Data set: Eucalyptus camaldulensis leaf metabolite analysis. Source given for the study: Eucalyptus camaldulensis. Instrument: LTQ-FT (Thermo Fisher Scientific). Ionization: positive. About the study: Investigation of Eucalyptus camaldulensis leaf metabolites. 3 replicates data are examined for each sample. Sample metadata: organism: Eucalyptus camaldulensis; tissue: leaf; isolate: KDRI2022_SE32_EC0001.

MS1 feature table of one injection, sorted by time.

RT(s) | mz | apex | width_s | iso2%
385 | 504.193 | 3.3e4 | 7 | -
385 | 509.148 | 2.9e4 | 7 | -
385 | 1027.357 | 2.6e4 | 9 | -
385 | 666.246 | 1.7e4 | 6 | -
385 | 379.039 | 1.5e4 | 22 | -
385 | 846.310 | 1.3e4 | 9 | -
385 | 671.201 | 1.3e4 | 6 | -
386 | 689.212 | 3.6e4 | 11 | -
386 | 316.114 | 2.3e4 | 9 | -
386 | 381.076 | 2.3e4 | 16 | -
386 | 1387.503 | 2.3e4 | 15 | -
388 | 702.254 | 6.5e4 | 18 | -
388 | 280.085 | 2.1e4 | 6 | -
388 | 325.117 | 1.3e4 | 7 | -
389 | 308.002 | 2.5e4 | 7 | -
389 | 1044.354 | 2.4e4 | 13 | 21
391 | 458.182 | 1.5e4 | 10 | -
391 | 353.611 | 1.2e4 | 15 | -
392 | 707.210 | 6.0e4 | 16 | -
392 | 875.273 | 4.4e4 | 11 | -
392 | 1386.499 | 4.4e4 | 15 | -
392 | 723.196 | 4.2e4 | 18 | -
392 | 1046.331 | 3.8e4 | 9 | -
392 | 1391.454 | 3.0e4 | 13 | -
392 | 351.125 | 2.4e4 | 16 | -
392 | 351.133 | 2.3e4 | 15 | -
392 | 362.097 | 2.2e4 | 13 | -
392 | 1217.890 | 1.9e4 | 13 | -
392 | 458.173 | 1.7e4 | 7 | -
392 | 1065.313 | 1.7e4 | 15 | -
392 | 264.072 | 1.5e4 | 11 | -
392 | 875.222 | 1.3e4 | 12 | -
392 | 271.188 | 1.2e4 | 7 | -
392 | 875.255 | 1.1e4 | 12 | -
394 | 533.657 | 2.5e4 | 11 | -
394 | 353.602 | 1.7e4 | 16 | -
394 | 704.181 | 1.2e4 | 9 | -
396 | 628.170 | 1.4e4 | 10 | -
398 | 851.265 | 2.0e4 | 13 | -
398 | 377.042 | 1.7e4 | 22 | -
398 | 506.172 | 1.3e4 | 7 | -
402 | 615.175 | 3.5e4 | 7 | -
402 | 504.193 | 2.7e4 | 18 | -
402 | 610.219 | 2.0e4 | 8 | -
402 | 593.193 | 1.8e4 | 7 | -
402 | 691.227 | 1.3e4 | 11 | -
404 | 490.177 | 2.7e4 | 21 | -
404 | 349.111 | 1.9e4 | 6 | -
404 | 591.145 | 1.9e4 | 9 | -
404 | 344.155 | 1.6e4 | 8 | -
404 | 509.148 | 1.6e4 | 18 | -
404 | 457.117 | 1.3e4 | 11 | -
404 | 575.179 | 1.2e4 | 13 | -
406 | 746.330 | 2.5e4 | 16 | -
406 | 495.132 | 2.4e4 | 13 | -
406 | 233.063 | 1.1e4 | 14 | -
408 | 377.042 | 1.8e4 | 9 | -
408 | 599.180 | 1.6e4 | 7 | -
409 | 594.224 | 1.6e4 | 7 | -
409 | 242.087 | 1.4e4 | 10 | -
411 | 351.126 | 3.5e4 | 9 | -
411 | 346.171 | 2.6e4 | 7 | -
411 | 471.096 | 2.2e4 | 12 | -
411 | 247.043 | 1.6e4 | 19 | -
413 | 372.150 | 1.4e4 | 7 | -
413 | 330.139 | 1.3e4 | 8 | -
413 | 271.188 | 1.3e4 | 16 | -
413 | 622.220 | 1.2e4 | 12 | -
416 | 235.181 | 4.3e4 | 7 | -
416 | 441.122 | 2.2e4 | 10 | -
418 | 308.001 | 4.5e4 | 17 | -
418 | 495.132 | 2.3e4 | 7 | -
418 | 607.265 | 1.6e4 | 33 | -
418 | 335.095 | 1.5e4 | 12 | -
419 | 291.124 | 3.9e4 | 7 | -
419 | 291.128 | 2.0e4 | 7 | -
419 | 330.140 | 1.4e4 | 9 | -
419 | 311.995 | 1.4e4 | 19 | -
421 | 235.181 | 6.5e4 | 12 | -
421 | 316.114 | 6.2e4 | 19 | -
421 | 513.122 | 5.5e4 | 7 | -
421 | 475.151 | 3.7e4 | 7 | -
421 | 235.177 | 3.0e4 | 31 | -
421 | 248.574 | 2.5e4 | 7 | -
421 | 246.092 | 1.8e4 | 7 | -
421 | 379.039 | 1.6e4 | 26 | -
421 | 271.188 | 1.5e4 | 19 | -
421 | 307.994 | 1.2e4 | 194 | -
421 | 316.107 | 1.2e4 | 19 | -
421 | 266.233 | 1.1e4 | 21 | -
423 | 291.131 | 6.2e4 | 11 | -
423 | 1136.373 | 5.5e4 | 5 | -
423 | 659.201 | 4.1e4 | 7 | -
423 | 1142.334 | 3.7e4 | 5 | -
423 | 654.246 | 1.9e4 | 7 | -
423 | 246.097 | 1.5e4 | 7 | -
423 | 323.097 | 1.5e4 | 9 | -
425 | 667.140 | 4.8e4 | 13 | -
425 | 683.144 | 3.1e4 | 11 | -
425 | 321.116 | 2.0e4 | 9 | -
425 | 316.160 | 1.9e4 | 14 | -
425 | 668.163 | 1.6e4 | 9 | -
425 | 664.158 | 1.6e4 | 5 | -
425 | 331.105 | 1.3e4 | 9 | -
427 | 1311.349 | 5.9e4 | 7 | -
427 | 645.188 | 5.5e4 | 11 | -
427 | 1306.393 | 5.0e4 | 7 | -
427 | 627.176 | 4.6e4 | 13 | -
427 | 331.099 | 2.7e4 | 11 | -
427 | 331.108 | 2.7e4 | 9 | -
427 | 609.166 | 1.7e4 | 7 | -
427 | 249.206 | 1.7e4 | 32 | -
427 | 333.577 | 1.2e4 | 14 | -
427 | 645.160 | 1.2e4 | 7 | -
427 | 333.585 | 1.2e4 | 11 | -
428 | 989.262 | 3.2e4 | 9 | -
430 | 624.235 | 6.6e4 | 11 | -
430 | 629.190 | 6.2e4 | 9 | -
430 | 607.209 | 4.8e4 | 13 | -
430 | 300.129 | 4.7e4 | 5 | -
430 | 662.229 | 4.3e4 | 13 | 80
430 | 332.127 | 3.5e4 | 5 | -
430 | 305.085 | 3.4e4 | 10 | -
430 | 340.116 | 2.5e4 | 7 | -
430 | 291.124 | 2.2e4 | 7 | -
430 | 667.185 | 2.0e4 | 11 | -
430 | 321.116 | 1.9e4 | 5 | -
430 | 345.071 | 1.4e4 | 7 | -
432 | 380.032 | 3.6e4 | 31 | -
432 | 952.273 | 3.6e4 | 6 | -
432 | 377.042 | 2.6e4 | 25 | -
432 | 630.182 | 2.1e4 | 6 | -
434 | 308.085 | 5.7e4 | 10 | 21
434 | 309.998 | 4.0e4 | 76 | -
434 | 308.089 | 3.6e4 | 10 | 33
434 | 330.073 | 1.7e4 | 5 | -
434 | 441.018 | 1.3e4 | 9 | -
434 | 615.175 | 1.1e4 | 7 | -
439 | 330.073 | 1.5e4 | 6 | -
440 | 441.019 | 1.8e4 | 15 | -
440 | 271.188 | 1.7e4 | 6 | -
440 | 266.233 | 1.2e4 | 6 | -
440 | 348.024 | 1.2e4 | 10 | -
442 | 377.042 | 2.9e4 | 22 | -
443 | 235.181 | 6.6e4 | 38 | -
448 | 308.002 | 3.3e4 | 7 | -
450 | 379.039 | 1.7e4 | 49 | -
450 | 291.105 | 1.4e4 | 27 | -
450 | 821.407 | 1.2e4 | 38 | -
455 | 235.177 | 3.2e4 | 34 | -
457 | 227.016 | 1.2e4 | 19 | -
461 | 309.998 | 3.1e4 | 11 | -
464 | 377.042 | 2.0e4 | 16 | -
464 | 222.061 | 1.2e4 | 32 | -
473 | 311.995 | 1.6e4 | 82 | -
477 | 469.354 | 1.3e4 | 83 | -
477 | 497.148 | 1.3e4 | 18 | -
478 | 235.181 | 5.8e4 | 44 | -
478 | 380.032 | 3.4e4 | 21 | -
478 | 667.170 | 3.0e4 | 37 | -
487 | 662.214 | 4.1e4 | 38 | -
487 | 271.188 | 1.8e4 | 49 | -
491 | 308.001 | 3.4e4 | 8 | -
497 | 309.999 | 2.0e4 | 7 | -
497 | 261.095 | 1.2e4 | 45 | -
508 | 235.181 | 3.9e4 | 7 | -
510 | 271.189 | 1.4e4 | 11 | -
516 | 379.039 | 1.3e4 | 24 | -
530 | 215.016 | 1.1e4 | 32 | -
532 | 377.042 | 1.8e4 | 9 | -
532 | 407.043 | 1.8e4 | 16 | -
532 | 423.008 | 1.6e4 | 11 | -
534 | 380.032 | 2.9e4 | 13 | -
534 | 429.025 | 1.5e4 | 22 | -
536 | 235.181 | 6.1e4 | 70 | -
536 | 309.998 | 3.6e4 | 41 | -
536 | 615.036 | 2.9e4 | 22 | -
538 | 376.035 | 2.0e4 | 166 | -
538 | 379.039 | 1.6e4 | 46 | -
538 | 500.104 | 1.5e4 | 82 | -
540 | 235.181 | 5.1e4 | 7 | -
561 | 249.206 | 1.1e4 | 78 | -
564 | 291.130 | 1.2e4 | 9 | -
566 | 321.116 | 1.2e4 | 9 | -
568 | 235.181 | 4.9e4 | 8 | -
570 | 291.105 | 1.2e4 | 10 | -
570 | 271.188 | 1.1e4 | 11 | -
572 | 308.088 | 2.4e4 | 7 | -
572 | 664.087 | 1.8e4 | 5 | -
572 | 664.106 | 1.6e4 | 5 | -
574 | 380.032 | 3.7e4 | 27 | -
574 | 222.061 | 3.2e4 | 5 | -
574 | 627.036 | 3.1e4 | 7 | -
574 | 377.042 | 2.4e4 | 9 | -
574 | 215.016 | 2.0e4 | 7 | -
574 | 314.021 | 1.9e4 | 5 | -
574 | 227.016 | 1.9e4 | 5 | -
574 | 311.995 | 1.5e4 | 13 | -
575 | 407.044 | 6.6e4 | 7 | -
575 | 615.036 | 5.7e4 | 9 | -
575 | 453.122 | 3.8e4 | 9 | -
575 | 309.998 | 3.7e4 | 46 | -
575 | 661.114 | 3.3e4 | 9 | -
575 | 807.064 | 2.7e4 | 7 | -
575 | 308.021 | 2.0e4 | 5 | -
575 | 423.008 | 1.4e4 | 7 | -
575 | 256.043 | 1.3e4 | 7 | -
575 | 438.981 | 1.1e4 | 7 | -
577 | 629.191 | 4.3e4 | 7 | -
577 | 624.235 | 3.1e4 | 7 | -
577 | 429.026 | 2.1e4 | 7 | -
577 | 607.209 | 1.5e4 | 7 | -
579 | 256.140 | 1.6e4 | 9 | -
580 | 235.181 | 5.4e4 | 155 | -
582 | 261.095 | 4.2e4 | 21 | -
582 | 332.134 | 3.5e4 | 9 | -
582 | 261.090 | 1.3e4 | 21 | -
586 | 256.139 | 2.8e4 | 15 | -
586 | 499.200 | 2.8e4 | 9 | -
586 | 261.092 | 1.6e4 | 11 | -
586 | 379.039 | 1.5e4 | 20 | -
586 | 323.065 | 1.2e4 | 9 | -
586 | 256.135 | 1.1e4 | 20 | -
599 | 235.181 | 5.0e4 | 7 | -
616 | 308.001 | 3.6e4 | 41 | -
616 | 380.032 | 3.0e4 | 11 | -
616 | 379.039 | 1.3e4 | 17 | -
616 | 469.354 | 1.3e4 | 91 | -
618 | 235.181 | 4.8e4 | 7 | -
618 | 309.998 | 3.3e4 | 34 | 31
619 | 291.105 | 3.4e4 | 17 | -
619 | 271.188 | 1.4e4 | 15 | -
631 | 291.105 | 2.5e4 | 19 | -
636 | 235.177 | 2.6e4 | 114 | -
636 | 379.039 | 1.5e4 | 21 | 39
638 | 309.998 | 2.7e4 | 15 | -
653 | 235.181 | 3.6e4 | 8 | -
659 | 379.039 | 1.4e4 | 11 | -
663 | 500.104 | 6.6e4 | 21 | 2
663 | 546.086 | 2.0e4 | 23 | -
663 | 271.188 | 1.3e4 | 20 | -
663 | 500.087 | 1.1e4 | 23 | -
669 | 235.181 | 5.0e4 | 8 | -
669 | 505.059 | 3.9e4 | 21 | -
669 | 379.039 | 1.4e4 | 12 | -
669 | 311.995 | 1.1e4 | 48 | -
677 | 235.181 | 4.5e4 | 8 | -
677 | 380.032 | 3.0e4 | 40 | -
677 | 377.042 | 2.0e4 | 56 | -
677 | 379.039 | 1.3e4 | 25 | -
677 | 553.262 | 1.2e4 | 33 | -
694 | 380.032 | 2.6e4 | 21 | -
698 | 235.181 | 4.2e4 | 8 | -
704 | 379.038 | 1.3e4 | 12 | -
705 | 275.110 | 1.9e4 | 13 | -
705 | 271.188 | 1.3e4 | 73 | -
717 | 380.032 | 2.5e4 | 15 | -
717 | 379.039 | 1.6e4 | 9 | -
717 | 546.086 | 1.5e4 | 15 | -
717 | 664.151 | 1.2e4 | 15 | -
730 | 379.039 | 1.6e4 | 21 | -
732 | 235.181 | 4.8e4 | 17 | -
737 | 261.095 | 2.0e4 | 13 | -
739 | 698.251 | 3.2e4 | 11 | -
739 | 420.187 | 2.6e4 | 5 | -
739 | 868.274 | 2.3e4 | 11 | -
747 | 235.181 | 4.2e4 | 9 | -
747 | 379.039 | 1.5e4 | 11 | -
747 | 537.143 | 1.3e4 | 18 | -
749 | 532.187 | 1.4e4 | 17 | -
750 | 821.407 | 1.1e4 | 294 | -
754 | 309.999 | 2.5e4 | 11 | -
754 | 500.104 | 1.1e4 | 11 | -
761 | 235.181 | 6.0e4 | 118 | -
761 | 380.032 | 3.6e4 | 97 | -
761 | 377.042 | 2.4e4 | 49 | -
761 | 609.294 | 1.9e4 | 9 | -
761 | 379.039 | 1.7e4 | 21 | -
761 | 1118.724 | 1.6e4 | 204 | -
761 | 469.354 | 1.2e4 | 56 | -
763 | 517.177 | 4.6e4 | 9 | -
763 | 309.998 | 3.4e4 | 37 | 36
763 | 561.141 | 2.3e4 | 9 | -
763 | 539.139 | 2.0e4 | 9 | -
763 | 704.192 | 1.5e4 | 19 | -
763 | 534.184 | 1.3e4 | 9 | -
763 | 601.129 | 1.2e4 | 9 | -
763 | 687.199 | 1.1e4 | 13 | -
763 | 704.213 | 1.1e4 | 25 | 16
765 | 709.168 | 1.6e4 | 21 | -
765 | 709.147 | 1.5e4 | 28 | -
775 | 235.181 | 5.2e4 | 8 | -
779 | 379.039 | 1.7e4 | 9 | -
781 | 275.111 | 1.8e4 | 15 | -
782 | 270.155 | 1.1e4 | 9 | -
784 | 275.110 | 1.9e4 | 11 | -
791 | 383.145 | 1.4e4 | 11 | -
793 | 271.188 | 1.2e4 | 9 | -
793 | 379.039 | 1.2e4 | 13 | -
795 | 668.110 | 5.1e4 | 24 | 4
795 | 377.042 | 1.7e4 | 13 | -
808 | 235.181 | 5.0e4 | 7 | -
808 | 308.001 | 4.3e4 | 92 | -
808 | 271.188 | 1.3e4 | 22 | -
808 | 469.354 | 1.2e4 | 15 | -
810 | 355.064 | 1.2e4 | 11 | -
819 | 271.189 | 1.1e4 | 12 | -
825 | 673.065 | 3.6e4 | 12 | -
825 | 668.099 | 1.5e4 | 14 | -
827 | 335.131 | 4.8e4 | 12 | -
827 | 383.145 | 3.4e4 | 10 | -
827 | 380.032 | 3.1e4 | 34 | 13
829 | 379.039 | 1.5e4 | 36 | 47
831 | 235.181 | 4.7e4 | 6 | -
833 | 309.999 | 2.4e4 | 9 | -
833 | 671.201 | 2.3e4 | 11 | -
833 | 275.110 | 2.1e4 | 11 | -
833 | 666.246 | 1.6e4 | 9 | -
836 | 802.112 | 2.1e4 | 12 | -
838 | 335.124 | 1.6e4 | 19 | -
839 | 330.176 | 1.4e4 | 10 | -
841 | 309.998 | 2.9e4 | 6 | -
844 | 335.132 | 4.0e4 | 5 | -
861 | 380.032 | 3.3e4 | 12 | -
861 | 407.153 | 3.0e4 | 9 | -
863 | 402.197 | 2.9e4 | 7 | -
863 | 379.039 | 1.6e4 | 11 | 44
866 | 313.087 | 1.3e4 | 7 | -
868 | 286.126 | 5.4e4 | 14 | -
868 | 235.181 | 4.5e4 | 8 | -
870 | 240.144 | 2.1e4 | 10 | -
870 | 313.087 | 1.8e4 | 12 | -
870 | 509.199 | 1.5e4 | 8 | -
870 | 538.128 | 1.2e4 | 14 | -
870 | 631.263 | 1.2e4 | 10 | -
870 | 625.276 | 1.2e4 | 21 | -
872 | 1123.679 | 5.9e4 | 470 | -
872 | 686.313 | 4.5e4 | 8 | -
872 | 353.648 | 4.2e4 | 8 | -
872 | 245.100 | 3.9e4 | 10 | -
872 | 464.187 | 3.2e4 | 10 | -
872 | 240.144 | 2.8e4 | 9 | -
872 | 353.138 | 2.8e4 | 10 | -
872 | 575.235 | 2.6e4 | 8 | -
872 | 262.605 | 2.4e4 | 12 | -
872 | 286.121 | 2.0e4 | 10 | -
872 | 467.195 | 1.8e4 | 8 | -
872 | 456.213 | 1.8e4 | 10 | -
872 | 353.143 | 1.7e4 | 14 | -
872 | 462.255 | 1.7e4 | 8 | -
872 | 314.144 | 1.6e4 | 19 | -
872 | 319.100 | 1.5e4 | 9 | -
872 | 489.193 | 1.4e4 | 12 | -
872 | 467.218 | 1.4e4 | 8 | -
872 | 467.204 | 1.4e4 | 10 | -
872 | 501.202 | 1.2e4 | 7 | -
872 | 751.292 | 1.2e4 | 8 | -
872 | 553.261 | 1.2e4 | 21 | -
880 | 820.122 | 2.3e4 | 14 | 13
880 | 379.038 | 1.7e4 | 7 | -
880 | 825.077 | 1.5e4 | 14 | -
880 | 843.455 | 1.2e4 | 14 | -
882 | 289.126 | 1.4e4 | 18 | -
887 | 235.180 | 6.5e4 | 25 | -
887 | 380.032 | 4.1e4 | 29 | -
887 | 610.275 | 1.3e4 | 503 | -
887 | 311.995 | 1.2e4 | 53 | -
889 | 469.354 | 1.5e4 | 22 | -
891 | 271.188 | 1.2e4 | 20 | -
896 | 328.196 | 1.2e4 | 6 | -
898 | 235.181 | 4.5e4 | 6 | -
898 | 302.614 | 1.4e4 | 7 | -
900 | 539.294 | 3.5e4 | 25 | -
900 | 373.108 | 2.3e4 | 18 | -
900 | 913.396 | 1.5e4 | 8 | -
900 | 328.197 | 1.4e4 | 13 | -
900 | 443.679 | 1.4e4 | 6 | -
903 | 293.620 | 1.9e4 | 7 | -
903 | 302.109 | 1.6e4 | 11 | -
905 | 582.274 | 5.4e4 | 9 | -
905 | 283.139 | 5.3e4 | 10 | -
905 | 725.311 | 4.4e4 | 7 | -
905 | 293.627 | 4.0e4 | 11 | -
905 | 367.091 | 3.4e4 | 20 | -
905 | 645.211 | 3.1e4 | 14 | 40
905 | 1005.360 | 2.9e4 | 10 | -
905 | 717.211 | 2.7e4 | 11 | -
905 | 655.212 | 2.3e4 | 14 | -
905 | 649.195 | 1.9e4 | 11 | -
905 | 609.235 | 1.6e4 | 11 | -
905 | 435.190 | 1.6e4 | 10 | -
905 | 723.228 | 1.3e4 | 14 | -
905 | 603.227 | 1.3e4 | 12 | -
905 | 995.332 | 1.2e4 | 13 | -
905 | 321.095 | 1.2e4 | 14 | -
905 | 576.255 | 1.2e4 | 10 | -
907 | 302.106 | 2.5e4 | 10 | -
907 | 293.620 | 2.2e4 | 9 | -
907 | 443.165 | 1.9e4 | 10 | -
907 | 293.629 | 1.8e4 | 10 | -
